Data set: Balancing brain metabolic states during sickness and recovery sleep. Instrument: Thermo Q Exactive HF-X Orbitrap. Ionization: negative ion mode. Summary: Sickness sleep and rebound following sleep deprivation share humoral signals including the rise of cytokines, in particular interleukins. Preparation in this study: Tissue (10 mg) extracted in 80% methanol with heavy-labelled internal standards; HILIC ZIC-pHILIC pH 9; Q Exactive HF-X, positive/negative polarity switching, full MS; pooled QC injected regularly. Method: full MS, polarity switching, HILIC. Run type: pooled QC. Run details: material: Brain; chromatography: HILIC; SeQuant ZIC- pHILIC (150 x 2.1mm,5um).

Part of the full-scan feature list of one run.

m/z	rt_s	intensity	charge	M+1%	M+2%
97.0042	168	3.6e5	-	-	-
173.0467	168	3.4e5	-	-	-
80.0253	168	3.3e5	-	-	-
84.0202	168	3.2e5	-	-	-
210.0783	168	3.0e5	-	-	-
132.0565	169	4.1e6	1	5	18
120.0565	169	3.7e6	-	-	-
133.0518	169	3.4e6	-	-	-
131.0361	169	3.2e6	-	-	-
121.0518	169	3.0e6	-	-	-
130.0408	169	2.7e6	1	6	-
163.0624	169	2.6e6	1	6	-
147.0674	169	2.3e6	1	6	4
248.0798	169	2.3e6	-	-	-
105.0457	169	2.2e6	-	-	-
136.0514	169	2.2e6	1	6	-
186.0783	169	2.2e6	-	-	-
118.0409	169	2.0e6	-	-	-
134.0358	169	2.0e6	-	-	-
171.0676	169	1.9e6	1	7	6
148.0515	169	1.9e6	1	7	-
124.0514	169	1.9e6	-	-	-
157.0519	169	1.9e6	1	9	-
122.0358	169	1.7e6	-	-	-
159.0674	169	1.7e6	-	-	-
172.0627	169	1.6e6	1	7	18
150.0670	169	1.5e6	1	7	-
110.0358	169	1.5e6	-	-	-
138.0671	169	1.5e6	-	-	-
114.9361	169	1.1e6	-	-	-
213.0892	169	1.1e6	-	-	-
177.0780	169	1.0e6	-	-	-
162.0783	169	1.0e6	-	-	-
144.0565	169	1.0e6	-	-	-
173.0831	169	1.0e6	-	-	-
135.0675	169	9.7e5	-	-	-
198.0784	169	9.5e5	-	-	-
96.0566	169	9.2e5	-	-	-
116.9284	169	9.2e5	-	-	-
175.0624	169	8.9e5	-	-	-
162.0671	169	8.8e5	-	-	-
161.0831	169	8.6e5	-	-	-
146.0722	169	8.6e5	-	-	-
149.0467	169	8.4e5	-	-	-
108.0565	169	8.1e5	-	-	-
116.0252	169	7.9e5	-	-	-
225.0892	169	7.3e5	-	-	-
106.0318	169	7.2e5	-	-	-
189.0780	169	7.1e5	-	-	-
200.0940	169	6.8e5	-	-	-
174.0783	169	6.7e5	-	-	-
106.0432	169	6.7e5	-	-	-
241.0720	169	6.6e5	2	26	-
148.0627	169	6.4e5	-	-	-
161.0467	169	6.1e5	-	-	-
187.0623	169	5.1e5	-	-	-
146.0358	169	5.1e5	-	-	-
190.0733	169	5.0e5	-	-	-
216.0889	169	4.6e5	-	-	-
185.0832	169	4.5e5	-	-	-
188.0941	169	4.3e5	-	-	-
212.0940	169	4.3e5	-	-	-
140.0464	169	4.2e5	-	-	-
165.0780	169	4.1e5	-	-	-
119.0612	169	4.1e5	-	-	-
164.0827	169	4.0e5	-	-	-
135.0562	169	4.0e5	-	-	-
202.0733	169	3.9e5	-	-	-
183.0675	169	3.8e5	-	-	-
160.0515	169	3.5e5	-	-	-
196.0626	169	3.3e5	-	-	-
227.1048	169	3.3e5	-	-	-
156.0566	169	3.3e5	-	-	-
239.1049	169	3.1e5	-	-	-
158.0721	169	3.0e5	-	-	-
94.0297	169	3.0e5	-	-	-
243.0996	169	2.9e5	-	-	-
121.0405	170	4.0e6	-	-	-
112.9854	170	1.5e6	-	-	-
265.1477	170	1.5e6	-	-	-
311.1684	170	9.4e5	-	-	-
106.0496	170	6.1e5	-	-	-
297.1527	170	4.5e5	-	-	-
151.0623	170	3.1e5	-	-	-
96.0090	170	3.0e5	-	-	-
133.9916	171	2.3e6	1	6	-
108.0202	171	1.3e6	-	-	-
126.0307	171	1.2e6	-	-	-
90.0097	171	9.1e5	-	-	-
93.0093	171	8.5e5	-	-	-
135.0311	171	6.9e5	-	-	-
93.0205	171	6.9e5	-	-	-
94.0046	171	5.4e5	-	-	-
120.0201	171	5.3e5	-	-	-
117.0205	171	4.3e5	-	-	-
147.0310	171	4.3e5	-	-	-
123.0199	171	4.2e5	-	-	-
112.0152	171	3.9e5	-	-	-
150.0307	171	3.6e5	-	-	-
119.0361	171	3.5e5	-	-	-
137.0467	171	3.4e5	-	-	-
119.0249	171	3.3e5	-	-	-
98.0359	171	3.3e5	-	-	-
191.0574	171	3.2e5	-	-	-
96.0202	171	3.2e5	-	-	-
124.0151	171	2.9e5	-	-	-
182.0128	172	2.1e6	-	-	-
279.1633	172	5.2e5	-	-	-
293.1794	172	3.3e5	-	-	-
325.1840	173	1.0e6	-	-	-
524.2781	173	6.6e5	1	39	-
145.0519	175	3.6e6	-	-	-
135.9449	175	3.5e6	1	3	36
133.0519	175	2.3e6	-	-	-
190.0543	175	1.4e6	-	-	-
99.0199	175	1.3e6	-	-	-
171.0677	175	1.2e6	-	-	-
159.0677	175	1.1e6	-	-	-
69.0094	175	1.1e6	-	-	-
248.5815	175	5.7e5	-	-	-
136.9913	175	5.5e5	-	-	-
114.0195	175	5.4e5	-	-	-
80.9651	175	5.4e5	-	-	-
112.9991	175	5.1e5	-	-	-
138.0307	175	3.9e5	-	-	-
85.0043	175	3.3e5	-	-	-
339.1995	175	3.3e5	-	-	-
177.0226	175	3.0e5	-	-	-
208.0648	176	2.7e6	1	8	-
478.2939	176	7.9e5	1	24	-
480.3095	176	5.4e5	-	-	-
500.2783	176	5.3e5	1	27	-
116.9343	176	4.9e5	-	-	-
194.0491	177	3.9e6	-	-	-
435.2514	177	2.3e6	1	22	-
110.9579	177	1.7e6	-	-	-
452.2782	177	1.7e6	-	-	-
582.3416	177	1.2e6	1	32	-
261.1342	177	9.8e5	-	-	-
226.1085	177	9.0e5	-	-	-
308.1632	177	8.6e5	-	-	-
584.3572	177	8.1e5	-	-	-
71.0137	177	7.5e5	-	-	-
329.0195	177	6.7e5	-	-	-
451.0899	177	6.5e5	-	-	-
239.1399	177	5.6e5	-	-	-
437.2673	177	5.0e5	-	-	-
158.0822	177	4.5e5	-	-	-
253.2171	177	4.1e5	-	-	-
213.0408	177	4.0e5	-	-	-
157.0504	177	3.5e5	-	-	-
293.1503	177	3.1e5	-	-	-
409.2358	178	4.1e6	1	20	-
469.1002	178	3.9e6	1	15	-
101.0607	178	3.7e6	-	-	-
176.0385	178	3.4e6	1	7	-
111.0087	178	3.2e6	-	-	-
134.0471	178	3.1e6	-	-	-
129.0556	178	2.5e6	-	-	-
133.0505	178	2.5e6	-	-	-
137.0355	178	2.4e6	-	-	-
143.0349	178	2.4e6	-	-	-
217.1192	178	2.2e6	-	-	-
321.1552	178	2.2e6	-	-	-
180.0335	178	2.1e6	-	-	-
99.0087	178	2.0e6	-	-	-
111.0199	178	1.9e6	-	-	-
192.0698	178	1.7e6	-	-	-
95.0250	178	1.4e6	-	-	-
385.1267	178	1.4e6	-	-	-
131.0712	178	1.3e6	-	-	-
145.0505	178	1.1e6	-	-	-
494.3251	178	1.1e6	-	-	-
227.2016	178	1.1e6	-	-	-
156.0665	178	1.1e6	-	-	-
359.0301	178	1.0e6	-	-	-
143.0712	178	9.8e5	-	-	-
86.0247	178	9.8e5	-	-	-
258.1457	178	9.7e5	-	-	-
170.0821	178	9.6e5	-	-	-
101.0243	178	9.6e5	-	-	-
131.0349	178	9.5e5	-	-	-
468.1038	178	9.3e5	-	-	-
241.0829	178	9.3e5	-	-	-
159.1025	178	8.9e5	-	-	-
215.0923	178	6.8e5	-	-	-
158.0462	178	6.7e5	-	-	-
247.1185	178	6.5e5	-	-	-
188.0566	178	6.0e5	-	-	-
160.0620	178	5.9e5	-	-	-
83.0502	178	5.7e5	-	-	-
83.0138	178	5.7e5	-	-	-
273.0914	178	5.4e5	-	-	-
173.0458	178	5.4e5	-	-	-
220.0647	178	5.2e5	-	-	-
215.1040	178	5.1e5	-	-	-
201.1243	178	5.0e5	-	-	-
274.0753	178	4.8e5	-	-	-
165.0556	178	4.8e5	-	-	-
159.0660	178	4.6e5	-	-	-
